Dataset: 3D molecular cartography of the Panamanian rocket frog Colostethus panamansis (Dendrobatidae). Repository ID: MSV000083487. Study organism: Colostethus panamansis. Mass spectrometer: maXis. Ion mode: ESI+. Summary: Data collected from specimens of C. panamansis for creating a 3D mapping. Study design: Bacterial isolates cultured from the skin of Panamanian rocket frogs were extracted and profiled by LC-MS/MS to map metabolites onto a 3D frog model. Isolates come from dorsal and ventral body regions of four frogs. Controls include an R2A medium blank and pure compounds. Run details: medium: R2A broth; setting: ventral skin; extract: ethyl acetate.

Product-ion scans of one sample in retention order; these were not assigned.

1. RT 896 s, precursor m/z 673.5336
[132.1148 0.65, 151.1070 0.86, 157.0904 0.90, 191.1461 0.80, 191.1772 0.89, 219.1802 0.72, 222.1664 0.61, 268.1406 0.61, 309.7587 0.73, 352.0156 0.66, 383.3193 1.00, 393.1230 0.69, 445.8904 0.61, 452.9459 0.75, 455.8401 0.60, 460.8452 0.68, 478.7210 0.76, 556.8351 0.78, 596.5118 0.62, 636.4364 0.60, 641.5103 0.61, 671.5005 0.65]

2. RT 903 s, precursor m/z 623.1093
[288.0067 0.05, 289.9983 0.06, 291.9985 0.05, 330.0223 0.06, 332.0195 0.15, 352.0304 0.09, 354.0252 0.05, 374.0395 0.06, 394.0487 0.24, 396.0444 0.05, 414.0583 0.17, 416.0534 0.15, 456.0794 0.20, 458.0745 0.06, 476.0877 0.26, 478.0843 0.38, 479.0806 0.05, 540.1129 1.00, 541.1167 0.12, 558.1287 0.38]

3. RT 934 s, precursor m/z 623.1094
[269.9908 0.05, 288.0033 0.05, 290.0013 0.08, 291.9971 0.05, 330.0237 0.04, 332.0195 0.15, 334.0143 0.05, 352.0311 0.11, 354.0250 0.05, 374.0335 0.04, 394.0493 0.27, 396.0469 0.04, 414.0612 0.19, 416.0560 0.17, 456.0786 0.21, 458.0739 0.06, 476.0893 0.24, 478.0853 0.41, 479.0876 0.04, 540.1149 1.00, 541.1193 0.12, 558.1277 0.34]

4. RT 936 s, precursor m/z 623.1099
[126.0163 0.05, 245.9871 0.05, 274.9850 0.06, 288.0045 0.05, 290.0036 0.07, 290.9851 0.07, 291.9934 0.05, 332.0179 0.15, 352.0331 0.09, 354.0282 0.07, 394.0496 0.26, 396.0443 0.06, 414.0594 0.14, 416.0549 0.15, 456.0784 0.19, 458.0732 0.06, 476.0873 0.23, 478.0844 0.39, 540.1143 1.00, 541.1174 0.11, 558.1282 0.31, 559.1317 0.04]

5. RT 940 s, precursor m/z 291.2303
[99.0622 0.04, 137.1259 0.07, 153.9770 0.06, 157.1253 0.06, 158.0247 0.05, 161.1214 0.05, 164.9260 0.07, 179.1405 0.06, 184.8906 0.05, 194.8963 0.05, 202.9799 0.05, 211.9530 0.05, 212.8843 0.06, 217.1952 0.05, 228.9465 0.04, 231.8981 0.06, 233.2004 0.18, 241.2031 0.04, 244.9549 0.05, 248.9949 0.05, 249.2331 1.00, 250.2366 0.24]

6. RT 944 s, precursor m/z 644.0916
[117.0893 0.82, 129.0955 1.00, 131.0742 0.74, 143.1140 0.81, 149.1335 0.67, 152.0984 0.69, 153.1197 0.88, 157.1623 0.61, 170.1276 0.71, 195.1391 0.58, 203.1476 0.66, 219.1712 0.84, 245.1737 0.58, 247.9514 0.73, 343.2785 0.61, 357.2701 0.60, 366.3636 0.68, 442.9066 0.72, 461.8720 0.68, 497.4332 0.61, 523.8831 0.69, 582.2712 0.69]

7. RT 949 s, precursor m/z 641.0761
[95.0681 0.46, 105.0900 0.32, 107.0725 0.38, 125.0845 0.36, 128.0916 0.28, 139.1003 0.31, 145.1311 0.33, 157.1332 0.28, 159.1483 0.35, 192.1120 0.42, 208.1735 0.28, 219.1850 0.41, 279.1620 0.51, 291.2130 0.54, 305.2269 0.29, 368.0512 0.32, 382.9535 0.31, 408.3039 0.32, 506.9561 0.30, 529.4595 0.35, 602.1342 1.00, 603.1473 0.45]

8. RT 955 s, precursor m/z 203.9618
[115.9713 0.27, 116.9931 0.22, 148.9871 0.19, 149.9358 0.22, 166.9727 0.20, 167.9518 1.00, 174.0198 0.20, 176.0602 0.33, 177.9522 0.20, 183.9711 0.51, 185.9639 0.29, 186.0912 0.28, 186.9730 0.52, 201.9817 0.50]

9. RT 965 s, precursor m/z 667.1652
[111.1064 0.08, 153.1254 0.06, 195.1453 0.05, 291.2071 0.06, 323.2639 0.07, 342.7572 0.06, 350.8055 0.06, 365.3134 0.06, 387.3088 0.06, 391.3456 0.05, 441.3470 0.06, 500.0935 0.06, 540.1167 0.20, 568.4214 0.07, 603.1445 0.07, 612.7719 0.06, 621.7982 0.06, 622.1509 1.00, 623.1650 0.17, 641.1043 0.06, 656.0581 0.05, 659.1021 0.06]

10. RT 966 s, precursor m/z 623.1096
[269.9884 0.06, 288.0042 0.05, 289.9991 0.07, 290.9824 0.07, 310.0118 0.04, 330.0215 0.05, 332.0182 0.13, 334.0153 0.05, 352.0266 0.12, 354.0211 0.06, 394.0461 0.24, 396.0418 0.04, 414.0580 0.20, 416.0537 0.16, 456.0748 0.21, 458.0716 0.06, 476.0859 0.23, 478.0841 0.39, 540.1124 1.00, 541.1179 0.11, 558.1243 0.32, 559.1284 0.04]

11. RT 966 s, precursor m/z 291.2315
[119.1089 0.08, 133.1244 0.05, 148.9918 0.06, 156.9171 0.06, 161.1283 0.13, 169.0504 0.05, 176.9731 0.06, 206.9073 0.06, 217.1938 0.05, 218.1741 0.06, 227.2495 0.08, 227.9155 0.07, 233.1985 0.21, 234.2000 0.05, 245.9326 0.07, 249.2339 1.00, 250.2359 0.22, 252.9342 0.05, 270.0063 0.06]

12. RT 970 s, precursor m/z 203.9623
[138.9982 0.17, 148.9613 0.20, 149.9406 0.67, 160.9354 0.23, 165.9624 0.17, 167.9467 1.00, 168.0071 0.30, 168.9573 0.46, 169.9426 0.16, 176.1236 0.16, 177.9435 0.24, 180.9615 0.15, 185.9639 0.99, 186.9693 0.48, 201.9859 0.20]

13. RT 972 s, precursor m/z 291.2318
[110.9266 0.05, 131.9957 0.05, 135.0909 0.06, 175.1502 0.05, 196.9204 0.07, 198.9129 0.05, 203.1378 0.06, 219.0972 0.05, 227.2377 0.07, 233.1991 0.15, 240.9563 0.05, 249.2345 1.00, 250.2363 0.30, 250.9795 0.05, 253.9368 0.06, 277.9576 0.06]

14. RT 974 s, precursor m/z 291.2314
[134.1260 0.05, 138.1138 0.05, 157.0094 0.04, 181.1177 0.04, 193.8943 0.04, 194.9769 0.03, 204.1569 0.06, 209.9625 0.03, 231.0334 0.04, 231.9344 0.04, 233.2006 0.13, 238.9700 0.04, 248.9136 0.04, 249.2322 1.00, 250.2347 0.18, 251.9591 0.04, 257.0529 0.04, 265.9045 0.04]

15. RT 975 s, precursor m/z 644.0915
[100.0616 0.42, 131.1033 0.41, 149.0845 0.33, 151.1383 0.30, 195.1355 0.44, 206.1701 0.45, 208.0251 0.30, 291.2460 0.31, 310.1350 0.31, 395.0365 0.32, 423.8686 0.36, 499.0130 0.34, 500.8820 0.45, 506.8969 0.37, 567.5630 0.37, 573.9893 0.41, 583.8232 0.32, 585.3595 0.31, 600.3353 0.36, 602.1470 1.00, 612.1188 0.36, 631.1307 0.32]

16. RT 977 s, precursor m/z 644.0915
[119.1137 0.76, 207.1541 0.61, 209.9947 0.52, 228.9536 0.71, 281.0648 0.59, 303.2319 0.68, 337.1814 0.92, 365.2161 0.90, 387.9608 0.51, 439.9048 0.59, 480.9526 0.60, 518.0878 0.60, 518.1199 0.50, 540.1041 0.52, 550.1768 0.58, 582.1430 0.58, 602.0930 0.75, 602.1427 0.61, 622.1437 1.00, 626.2206 0.50, 638.1185 0.71, 641.6313 0.51]

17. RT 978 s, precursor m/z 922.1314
[131.1135 0.17, 167.1185 0.17, 294.7345 0.25, 297.2450 0.32, 301.1480 0.24, 301.1979 1.00, 302.2128 0.21, 449.3665 0.19, 577.6606 0.20, 585.4747 0.19, 622.1543 0.42, 667.7331 0.17, 701.9426 0.22, 747.3896 0.26, 766.6976 0.17, 793.7454 0.18, 801.0209 0.18, 810.0922 0.26, 901.9285 0.18]

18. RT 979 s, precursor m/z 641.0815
[95.1207 0.22, 97.0842 0.33, 99.1029 0.33, 111.1012 0.27, 117.0858 0.24, 141.1030 0.23, 169.1136 0.22, 203.1492 0.21, 249.2288 0.21, 265.2237 0.21, 388.1115 0.21, 400.9308 0.35, 434.9401 0.21, 449.3466 0.23, 450.9404 0.24, 454.2574 0.28, 512.0743 0.21, 534.7048 0.27, 582.1270 0.27, 602.1396 1.00, 603.1616 0.46, 620.1054 0.24]

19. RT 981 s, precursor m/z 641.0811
[185.2223 0.13, 193.1655 0.14, 229.9403 0.19, 246.9633 0.16, 285.2200 0.18, 331.2535 0.14, 394.0492 0.15, 398.8931 0.13, 399.9186 0.15, 422.8976 0.15, 467.0005 0.18, 540.1115 0.14, 541.1232 0.14, 546.9338 0.14, 548.0983 0.14, 553.2937 0.15, 555.6596 0.15, 556.8138 0.14, 594.2263 0.13, 602.1457 1.00, 603.1573 0.24]

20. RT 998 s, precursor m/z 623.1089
[245.9841 0.05, 269.9873 0.06, 288.0040 0.05, 290.0016 0.07, 290.9857 0.04, 291.9966 0.05, 332.0186 0.13, 334.0174 0.05, 352.0283 0.10, 354.0251 0.05, 394.0486 0.22, 414.0583 0.13, 416.0553 0.14, 456.0779 0.20, 458.0718 0.08, 476.0863 0.23, 478.0815 0.37, 479.0830 0.05, 540.1124 1.00, 541.1139 0.11, 558.1273 0.30, 559.1251 0.05]

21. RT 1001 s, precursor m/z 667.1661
[292.2342 0.03, 372.0509 0.02, 374.0398 0.02, 374.1071 0.03, 414.0488 0.03, 427.8722 0.02, 456.0933 0.04, 466.7818 0.02, 478.0882 0.02, 504.9559 0.02, 534.3268 0.02, 538.1606 0.02, 540.1172 0.12, 540.9368 0.02, 558.1204 0.04, 584.0732 0.02, 622.1492 1.00, 623.1501 0.15, 623.4446 0.02, 624.1555 0.03, 636.7015 0.02, 658.1063 0.02]

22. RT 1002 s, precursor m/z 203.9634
[102.1097 0.16, 116.9951 0.14, 132.9303 0.31, 132.9930 0.16, 133.9829 0.16, 149.9342 0.25, 161.1272 0.18, 166.9790 0.20, 167.9509 0.47, 168.9609 0.23, 169.9462 0.12, 177.9493 0.49, 183.9453 0.13, 184.9949 0.13, 185.9644 1.00, 186.9735 0.19, 187.9575 0.20]

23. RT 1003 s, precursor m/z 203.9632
[118.9910 0.11, 126.1166 0.11, 130.9386 0.16, 132.9342 0.22, 140.9807 0.13, 148.9651 0.13, 149.9347 0.12, 151.9443 0.13, 161.1266 0.15, 165.9511 0.17, 166.9803 0.16, 167.9505 0.87, 168.9541 0.26, 185.9642 1.00, 186.0825 0.15, 186.9754 0.33, 187.0695 0.12]

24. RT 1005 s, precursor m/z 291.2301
[185.1726 0.06, 185.9793 0.06, 211.0446 0.05, 227.2437 0.06, 233.1989 0.49, 237.9606 0.06, 247.2295 0.07, 249.2326 1.00, 250.2391 0.27, 253.0009 0.06, 253.9311 0.05, 257.8818 0.04, 264.9424 0.05]

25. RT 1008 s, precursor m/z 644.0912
[105.0508 0.38, 310.9928 0.37, 337.1688 1.00, 382.8641 0.34, 385.8606 0.38, 407.0298 0.32, 417.9608 0.35, 421.8316 0.40, 435.1661 0.41, 456.0708 0.59, 478.8682 0.33, 479.8048 0.46, 510.9777 0.31, 546.9279 0.39, 548.9066 0.32, 549.9131 0.35, 582.1376 0.57, 602.1520 0.37, 603.1624 0.50]

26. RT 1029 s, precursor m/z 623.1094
[269.9886 0.05, 288.0030 0.05, 289.9999 0.07, 291.9947 0.05, 330.0209 0.05, 332.0183 0.14, 334.0133 0.06, 352.0294 0.11, 354.0238 0.05, 392.0527 0.05, 394.0478 0.25, 414.0553 0.17, 416.0537 0.16, 456.0773 0.18, 458.0747 0.07, 476.0850 0.25, 478.0827 0.38, 479.0862 0.05, 540.1119 1.00, 541.1146 0.14, 558.1251 0.35, 559.1305 0.05]

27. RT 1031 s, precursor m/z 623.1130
[126.0155 0.05, 269.9918 0.04, 290.0000 0.07, 290.9886 0.04, 291.9966 0.05, 332.0180 0.13, 352.0288 0.09, 353.0142 0.04, 354.0263 0.06, 394.0467 0.24, 396.0461 0.04, 414.0569 0.13, 416.0544 0.14, 456.0773 0.18, 458.0736 0.06, 476.0871 0.20, 478.0840 0.41, 479.0881 0.05, 540.1125 1.00, 541.1154 0.13, 558.1275 0.35, 559.1270 0.05]

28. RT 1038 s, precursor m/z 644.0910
[153.1171 0.34, 235.0879 0.30, 328.9213 0.25, 337.1521 0.34, 378.8610 0.41, 457.7981 0.30, 518.7553 0.27, 602.1370 1.00, 638.1213 0.25]

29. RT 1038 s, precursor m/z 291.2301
[123.0644 0.05, 131.1109 0.04, 172.8946 0.03, 188.1247 0.03, 195.9729 0.05, 199.8802 0.03, 200.9009 0.06, 217.1721 0.03, 217.8812 0.04, 226.9388 0.03, 230.9235 0.04, 233.1965 0.15, 249.2345 1.00, 250.2391 0.11]

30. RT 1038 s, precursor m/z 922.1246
[267.1736 0.40, 280.1484 0.39, 301.2089 1.00, 302.2117 0.42, 303.1743 0.39, 503.3788 0.41, 598.5643 0.39, 598.8251 0.36, 602.1752 0.53, 603.1173 0.47, 616.8752 0.36, 622.1733 0.86, 698.1039 0.42, 704.2815 0.50, 790.1223 0.47, 844.0776 0.36, 849.0563 0.70]

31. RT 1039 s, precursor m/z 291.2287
[99.0628 0.05, 147.0743 0.04, 161.1315 0.05, 176.9502 0.04, 189.1650 0.04, 233.1990 0.27, 249.1733 0.03, 249.2331 1.00, 250.2359 0.19]

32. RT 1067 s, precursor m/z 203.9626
[100.9757 0.34, 117.0881 0.41, 118.9721 0.25, 132.9294 0.30, 132.9839 0.32, 134.0966 0.25, 145.0919 0.28, 146.9379 0.22, 148.1455 0.23, 149.9938 0.29, 159.9813 0.22, 167.9490 1.00, 168.9480 0.32, 177.9472 0.39, 179.0612 0.28, 185.9777 0.31]

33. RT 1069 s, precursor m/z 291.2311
[105.0869 0.06, 107.0938 0.05, 133.1278 0.04, 147.0715 0.04, 159.1436 0.05, 186.9247 0.04, 196.0805 0.05, 199.0796 0.05, 201.1902 0.04, 219.1844 0.06, 227.2348 0.04, 227.9200 0.05, 231.2191 0.04, 233.2000 0.20, 233.2368 0.05, 234.2009 0.06, 249.2323 1.00, 250.2314 0.14, 265.9003 0.04, 280.9281 0.04]

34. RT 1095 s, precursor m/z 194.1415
[105.0878 0.02, 107.0701 0.45, 107.0946 0.01, 108.0742 0.03, 122.0602 0.01, 135.0700 1.00, 136.0745 0.07, 171.0463 0.04]

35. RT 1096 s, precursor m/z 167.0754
[102.9874 0.05, 120.1013 0.04, 132.0250 0.10, 133.0389 0.70, 134.0353 0.07, 135.0370 0.05, 149.0755 0.04, 150.0785 0.08, 151.0540 1.00, 152.0534 0.26, 153.0296 0.05, 153.0517 0.10, 155.1020 0.05, 157.0367 0.06]

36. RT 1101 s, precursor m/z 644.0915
[95.0987 0.40, 97.0505 0.64, 98.0804 0.36, 101.0707 0.45, 105.0900 0.91, 131.0327 0.37, 131.1020 0.40, 149.0908 0.80, 159.0978 0.35, 163.1095 0.38, 205.1559 0.39, 263.7138 0.36, 321.0497 0.35, 322.9904 0.36, 327.2738 0.43, 329.1700 0.36, 337.1681 1.00, 390.9692 0.38, 448.0440 0.50, 489.3778 0.39, 602.1331 0.62, 641.5029 0.91]

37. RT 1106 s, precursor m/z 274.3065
[95.1044 0.14, 102.1072 0.19, 106.1057 0.34, 124.1083 0.16, 149.1158 0.20, 159.1202 0.13, 179.1501 0.12, 183.0893 0.11, 199.2301 0.14, 199.9829 0.12, 210.1537 0.13, 225.0509 0.13, 230.0929 0.13, 230.2888 0.56, 254.2944 0.18, 255.2952 0.22, 256.3144 1.00, 257.3171 0.15]

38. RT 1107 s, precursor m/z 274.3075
[106.1067 0.40, 113.1198 0.55, 139.1422 0.47, 161.1237 0.40, 179.1347 0.42, 183.0132 0.39, 204.9171 0.34, 211.1257 0.46, 238.9637 0.34, 254.2702 0.41, 254.3126 0.65, 256.3144 1.00, 257.3119 0.45, 265.0676 0.36]

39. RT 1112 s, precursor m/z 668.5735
[103.0618 0.03, 119.1078 0.02, 131.1098 0.02, 173.1293 0.02, 175.0673 0.02, 199.1379 0.02, 267.3301 0.01, 285.9385 0.02, 287.8869 0.01, 311.3541 1.00, 312.3592 0.27, 312.7510 0.01, 313.3592 0.03, 354.1847 0.02, 357.2636 0.02, 367.2635 0.02, 378.1209 0.02, 398.0618 0.01, 456.0736 0.02, 486.0238 0.02, 540.1101 0.05, 622.1498 0.17]

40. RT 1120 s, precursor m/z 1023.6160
[109.0497 0.24, 111.0644 0.12, 141.0815 0.19, 143.0988 0.06, 155.0616 0.05, 155.0988 1.00, 156.1024 0.06, 159.0938 0.05, 169.1172 0.05, 173.1110 0.18, 185.1149 0.05, 191.1287 0.10, 199.1364 0.16, 205.1458 0.26, 213.1521 0.17, 214.1550 0.05, 217.1487 0.09, 235.1630 0.08, 249.1828 0.10, 257.1877 0.09, 263.1976 0.07, 289.2249 0.05]

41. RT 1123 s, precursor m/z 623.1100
[269.9891 0.07, 288.0035 0.07, 289.9994 0.09, 291.9939 0.06, 310.0108 0.04, 311.3537 0.22, 312.0069 0.05, 332.0193 0.10, 352.0271 0.12, 354.0225 0.05, 394.0462 0.25, 396.0457 0.06, 414.0573 0.18, 416.0531 0.17, 456.0740 0.20, 458.0716 0.06, 476.0835 0.23, 478.0801 0.40, 540.1104 1.00, 541.1095 0.12, 558.1248 0.31, 559.1284 0.04]

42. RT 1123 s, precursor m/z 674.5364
[103.0566 0.14, 141.0790 0.18, 155.1036 0.23, 176.0710 0.13, 183.1005 0.13, 199.2111 0.13, 209.1641 0.12, 219.0268 0.14, 237.1555 0.17, 261.0373 0.15, 267.1738 0.24, 275.1435 0.18, 311.3634 0.14, 312.3530 0.19, 313.3573 0.21, 338.1852 0.13, 407.2676 0.40, 434.3289 0.13, 456.3275 0.14, 615.5671 1.00, 616.5721 0.32, 672.4359 0.12]

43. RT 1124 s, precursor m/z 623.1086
[126.0156 0.05, 269.9897 0.06, 288.0035 0.05, 289.9968 0.09, 311.3543 0.37, 312.0061 0.05, 312.3602 0.06, 330.0212 0.04, 332.0164 0.11, 352.0270 0.08, 354.0213 0.09, 394.0445 0.22, 414.0551 0.22, 416.0524 0.16, 456.0731 0.19, 458.0745 0.07, 476.0834 0.26, 478.0814 0.39, 479.0835 0.05, 540.1111 1.00, 541.1143 0.10, 558.1239 0.31]

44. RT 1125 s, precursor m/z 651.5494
[103.0598 0.03, 133.1070 0.03, 141.0811 0.02, 155.1038 0.02, 163.1264 0.02, 173.1150 0.02, 203.0700 0.02, 203.0907 0.02, 238.0419 0.02, 276.2471 0.02, 294.9947 0.02, 311.3539 1.00, 312.3585 0.23, 313.3627 0.02, 337.1702 0.14, 338.1649 0.02, 339.1823 0.02, 396.3462 0.01, 431.1273 0.02, 442.0800 0.02, 458.1566 0.02, 471.4004 0.02]

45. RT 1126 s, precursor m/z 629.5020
[99.0194 0.10, 103.0589 0.12, 116.0881 0.08, 125.0859 0.09, 155.1018 0.14, 166.1203 0.08, 209.1593 0.10, 211.0447 0.10, 214.1546 0.09, 239.1767 0.09, 257.1442 0.08, 311.3574 0.10, 312.3612 0.46, 313.3642 0.23, 341.0479 0.09, 353.2904 0.08, 363.2339 1.00, 364.2351 0.28, 571.5327 0.33, 572.5479 0.20, 627.4897 0.13, 627.5990 0.12]

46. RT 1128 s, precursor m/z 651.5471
[103.0600 0.02, 109.0489 0.03, 125.1196 0.02, 133.1122 0.02, 135.9574 0.02, 159.0136 0.02, 163.1404 0.02, 164.9661 0.02, 183.0532 0.02, 233.0683 0.02, 243.0386 0.02, 311.3557 1.00, 312.3615 0.13, 313.3613 0.03, 337.1688 0.11, 338.1713 0.04, 339.1730 0.02, 365.2148 0.02, 365.3334 0.02, 366.2048 0.02, 411.1786 0.02, 474.8909 0.02]

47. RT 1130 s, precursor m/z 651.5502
[98.9655 0.02, 115.9850 0.02, 136.0745 0.02, 207.1079 0.02, 209.1158 0.02, 225.0213 0.02, 251.0940 0.02, 263.2118 0.02, 274.1615 0.02, 286.2172 0.02, 305.0526 0.02, 311.3542 1.00, 312.3579 0.17, 313.2318 0.02, 327.2023 0.03, 337.1676 0.11, 338.1844 0.02, 338.3200 0.02, 381.1394 0.02, 543.3834 0.02, 567.4053 0.02, 649.5213 0.04]

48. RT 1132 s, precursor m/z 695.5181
[103.0589 0.19, 111.1019 0.10, 119.0675 0.10, 121.8544 0.10, 123.1350 0.09, 131.0976 0.12, 149.0852 0.09, 157.1170 0.09, 172.1403 0.09, 184.1058 0.09, 294.9675 0.08, 311.3557 1.00, 312.3535 0.26, 337.1855 0.14, 338.1782 0.09, 351.2751 0.13, 355.3254 0.10, 365.2182 0.13, 371.2419 0.10, 519.2903 0.09, 612.3122 0.12, 622.1796 0.09]

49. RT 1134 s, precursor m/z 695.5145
[103.0668 0.08, 105.0086 0.10, 121.1223 0.07, 136.0666 0.07, 137.0853 0.07, 139.1050 0.08, 155.1039 0.08, 179.1368 0.09, 184.1105 0.07, 258.2212 0.07, 275.1077 0.07, 311.3571 1.00, 312.3677 0.12, 317.1908 0.07, 335.3013 0.07, 337.1730 0.13, 365.2025 0.07, 383.2692 0.08, 411.2260 0.08, 471.0694 0.07, 623.0873 0.07, 653.4543 0.07]

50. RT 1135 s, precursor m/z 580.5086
[159.0223 0.03, 176.0993 0.04, 215.1680 0.03, 225.0484 0.03, 235.1563 0.03, 251.2074 0.05, 255.0037 0.03, 255.0325 0.03, 261.1624 0.04, 279.1947 0.05, 280.1937 0.03, 283.1882 0.04, 295.2422 0.03, 311.2872 0.03, 311.3549 1.00, 312.3542 0.16, 321.3053 0.03, 337.1672 0.05, 347.1693 0.03, 351.2871 0.05, 355.1314 0.04, 359.1741 0.04]

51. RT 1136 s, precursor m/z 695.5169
[137.0766 0.07, 177.0996 0.08, 177.1968 0.10, 180.0949 0.07, 194.1213 0.08, 263.1769 0.08, 268.1495 0.08, 279.2099 0.08, 298.0866 0.08, 311.3538 1.00, 312.3561 0.45, 338.1656 0.14, 361.0730 0.07, 369.2914 0.11, 419.3261 0.08, 438.3378 0.08, 453.2838 0.10, 555.3871 0.08, 611.1983 0.09, 658.2403 0.09, 661.4954 0.08, 693.5864 0.09]

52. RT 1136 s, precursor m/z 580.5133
[95.1040 0.04, 103.0598 0.06, 105.0665 0.04, 115.1041 0.03, 131.0932 0.03, 133.1149 0.03, 184.0816 0.02, 237.1290 0.03, 243.1038 0.03, 243.2039 0.02, 261.1945 0.03, 263.2255 0.02, 283.0424 0.03, 311.3541 1.00, 312.3559 0.32, 321.2309 0.03, 321.3083 0.02, 324.3541 0.02, 337.1729 0.04, 338.1740 0.04, 339.1860 0.03, 341.3774 0.02]

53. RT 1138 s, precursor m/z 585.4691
[117.0232 0.07, 121.0871 0.05, 126.1143 0.10, 139.1074 0.06, 259.1051 0.06, 275.1707 0.09, 282.1503 0.06, 312.3588 0.11, 319.1289 0.05, 319.1972 1.00, 319.6707 0.06, 320.2097 0.06, 332.0229 0.05, 337.1721 0.09, 357.2148 0.09, 510.3297 0.05, 524.0731 0.06, 527.4879 0.26, 528.4996 0.14, 558.1115 0.06, 582.4736 0.08, 582.5513 0.10]

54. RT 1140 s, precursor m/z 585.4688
[97.0861 0.07, 99.0675 0.07, 123.0718 0.06, 133.1087 0.05, 177.1423 0.11, 222.1464 0.05, 261.1821 0.22, 308.1711 0.06, 311.3584 0.16, 312.3596 0.19, 313.3536 0.14, 317.1011 0.06, 319.1999 1.00, 320.1995 0.33, 321.1992 0.06, 355.3234 0.08, 416.0326 0.06, 527.5125 0.16, 528.5090 0.14, 558.1227 0.12, 583.3901 0.15, 583.5779 0.07]

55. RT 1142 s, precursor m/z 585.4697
[275.1668 0.03, 283.3201 0.04, 301.1833 0.03, 311.3553 0.08, 312.3542 0.11, 313.3589 0.07, 319.1985 1.00, 320.2036 0.09, 321.2077 0.03, 527.4980 0.34, 528.4999 0.07, 529.5112 0.03, 582.5582 0.03, 583.3845 0.04, 583.5586 0.04]

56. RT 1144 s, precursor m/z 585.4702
[301.1807 0.05, 311.3554 0.07, 312.3593 0.12, 313.3636 0.06, 319.1993 1.00, 320.2018 0.15, 321.2052 0.06, 527.4977 0.38, 528.4986 0.11]

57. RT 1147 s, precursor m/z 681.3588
[102.0855 0.19, 115.0974 0.15, 145.1142 0.19, 228.1640 0.14, 244.2101 0.16, 252.1442 0.14, 255.2880 0.25, 281.1873 0.16, 282.2062 0.16, 283.3281 0.22, 311.3543 0.17, 321.3005 0.14, 365.2096 0.46, 366.2225 0.15, 553.3776 0.19, 582.1506 0.17, 589.3729 0.16, 591.3965 1.00, 592.4006 0.29, 635.3881 0.44, 651.9127 0.17, 679.5951 0.31]

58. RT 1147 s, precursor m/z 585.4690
[311.3538 0.05, 312.3606 0.08, 313.3615 0.05, 319.1982 1.00, 320.2036 0.12, 527.4935 0.28, 528.4963 0.07]

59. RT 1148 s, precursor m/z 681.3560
[125.0852 0.32, 133.1111 0.37, 143.0295 0.29, 163.1060 0.46, 227.2476 0.33, 253.1342 0.29, 255.2806 0.41, 279.1083 0.28, 287.2065 0.42, 337.1692 0.51, 339.3905 0.26, 365.2116 0.60, 381.3910 0.27, 545.3699 0.49, 589.3871 0.37, 591.3937 1.00, 592.3953 0.66, 607.4962 0.29, 635.3936 0.39, 636.3860 0.29, 636.4262 0.38, 679.5833 0.29]

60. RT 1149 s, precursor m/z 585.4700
[301.1862 0.05, 311.3565 0.07, 312.3590 0.07, 313.3635 0.05, 319.1997 1.00, 320.2038 0.13, 527.4966 0.28, 528.5009 0.09]

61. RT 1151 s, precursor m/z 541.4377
[128.0970 0.06, 140.0964 0.06, 164.1403 0.05, 165.0847 0.06, 209.1184 0.06, 217.1462 0.06, 219.1573 0.06, 223.1373 0.06, 237.1539 0.05, 273.1322 0.05, 275.1619 1.00, 276.1743 0.19, 283.3414 0.07, 313.3628 0.08, 323.3250 0.06, 421.0680 0.06, 423.2143 0.07, 462.3884 0.05, 483.4625 0.12, 484.3407 0.05, 484.4610 0.06, 485.4776 0.05]

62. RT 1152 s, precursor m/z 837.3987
[95.0926 0.13, 131.0603 0.36, 133.0639 0.14, 207.1392 0.12, 223.2169 0.16, 227.2455 1.00, 234.2173 0.12, 241.0317 0.12, 247.1272 0.12, 251.1821 0.11, 255.0382 0.12, 255.2825 0.36, 284.3313 0.12, 287.1431 0.15, 308.2026 0.12, 327.1836 0.12, 401.2998 0.14, 472.1868 0.11, 489.3167 0.12, 684.5950 0.13, 747.4401 0.65, 835.7477 0.29]

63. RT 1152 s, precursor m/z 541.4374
[97.0582 0.04, 112.1116 0.03, 179.0999 0.04, 217.1436 0.03, 253.1870 0.04, 256.3161 0.03, 259.2224 0.03, 261.2042 0.03, 275.1635 1.00, 276.1686 0.20, 279.2129 0.03, 282.1193 0.03, 287.1004 0.03, 307.7344 0.03, 311.3602 0.04, 351.0175 0.03, 368.2908 0.05, 391.8478 0.03, 405.2563 0.03, 483.4559 0.15, 484.4611 0.08, 487.4037 0.03]
